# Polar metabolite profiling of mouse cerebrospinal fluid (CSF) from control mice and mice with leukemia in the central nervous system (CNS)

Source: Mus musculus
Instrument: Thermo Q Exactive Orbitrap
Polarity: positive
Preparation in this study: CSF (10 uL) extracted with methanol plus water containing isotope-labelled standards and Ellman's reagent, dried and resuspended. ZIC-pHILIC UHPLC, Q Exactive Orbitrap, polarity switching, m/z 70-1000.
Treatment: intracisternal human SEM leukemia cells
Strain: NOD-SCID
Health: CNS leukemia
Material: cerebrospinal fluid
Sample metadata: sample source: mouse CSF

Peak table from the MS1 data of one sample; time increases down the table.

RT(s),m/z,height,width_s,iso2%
476,298.102,2.6e5,10,-
478,203.139,1.4e6,21,-
478,230.027,1.4e6,32,-
478,190.034,5.8e5,44,-
478,145.133,3.4e5,11,-
481,629.008,1.6e6,21,-
481,296.071,7.6e5,37,-
481,135.076,7.4e5,35,-
481,314.134,4.4e5,48,-
481,104.110,3.8e5,13,-
481,210.097,3.3e5,24,-
483,240.107,2.8e5,21,-
484,123.040,1.0e6,56,-
484,339.139,8.8e5,17,-
484,273.118,7.8e5,33,-
484,194.084,6.2e5,95,-
484,406.133,6.0e5,67,-
484,188.103,5.7e5,29,-
484,104.135,4.1e5,14,-
484,260.123,3.4e5,56,-
484,333.155,3.2e5,29,-
484,352.086,2.6e5,17,-
486,254.065,1.0e6,29,-
486,208.045,7.4e5,46,-
486,164.066,7.1e5,59,-
486,267.118,6.5e5,21,-
486,172.116,4.5e5,151,-
486,104.111,3.3e5,13,-
486,277.074,2.7e5,11,-
486,357.092,2.6e5,13,-
487,230.113,2.5e6,49,-
487,265.111,1.7e6,35,-
487,174.039,1.3e6,41,-
487,253.102,1.1e6,30,-
487,351.043,9.5e5,13,-
487,213.123,7.2e5,76,-
487,318.128,7.0e5,17,-
487,105.104,4.9e5,17,-
487,284.123,4.9e5,27,-
487,317.047,4.7e5,25,-
487,202.180,4.6e5,167,-
487,224.102,3.6e5,37,-
487,174.095,3.5e5,17,-
487,132.102,3.1e5,14,-
487,408.150,2.9e5,10,-
487,402.102,2.8e5,41,-
487,294.053,2.6e5,13,-
489,398.129,1.1e6,14,-
489,389.118,9.5e5,32,-
489,194.056,7.1e5,14,-
489,290.159,6.5e5,21,-
489,374.118,6.0e5,16,-
489,194.066,5.9e5,27,-
489,281.133,4.8e5,16,-
489,335.144,4.3e5,48,-
489,436.144,3.6e5,29,-
489,392.286,3.6e5,62,-
491,262.128,1.5e6,21,-
491,408.179,1.2e6,21,-
491,158.092,1.1e6,24,-
491,127.039,1.1e6,19,-
491,237.108,7.7e5,41,-
491,249.079,4.9e5,25,-
491,157.049,4.3e5,16,-
491,393.149,3.8e5,35,-
491,175.060,3.7e5,11,-
491,320.144,3.5e5,48,-
491,135.055,3.3e5,17,-
491,311.086,3.2e5,16,-
492,316.102,2.5e6,22,-
492,212.055,1.6e6,17,-
492,354.082,9.2e5,16,-
492,176.055,7.1e5,29,-
492,248.123,5.2e5,59,-
492,376.026,4.2e5,25,-
492,140.126,3.8e5,118,-
492,312.091,3.8e5,30,-
492,323.144,3.7e5,43,-
492,244.128,3.2e5,44,-
492,110.023,3.2e5,25,-
492,147.028,3.2e5,21,-
492,396.149,3.1e5,16,-
494,300.164,1.9e6,16,-
494,291.118,1.6e6,63,-
494,159.076,1.6e6,22,-
494,211.107,1.0e6,24,-
494,299.123,8.8e5,27,-
494,287.075,6.5e5,30,-
494,342.081,6.2e5,32,-
494,277.089,6.1e5,14,-
494,340.123,5.9e5,27,-
494,197.055,4.7e5,43,-
494,368.154,4.0e5,27,-
494,332.144,3.8e5,38,-
494,374.164,3.7e5,10,-
494,140.070,3.4e5,17,-
494,74.098,2.8e5,8,-
495,271.092,2.7e6,29,-
495,186.039,1.6e6,63,-
495,303.118,1.1e6,75,-
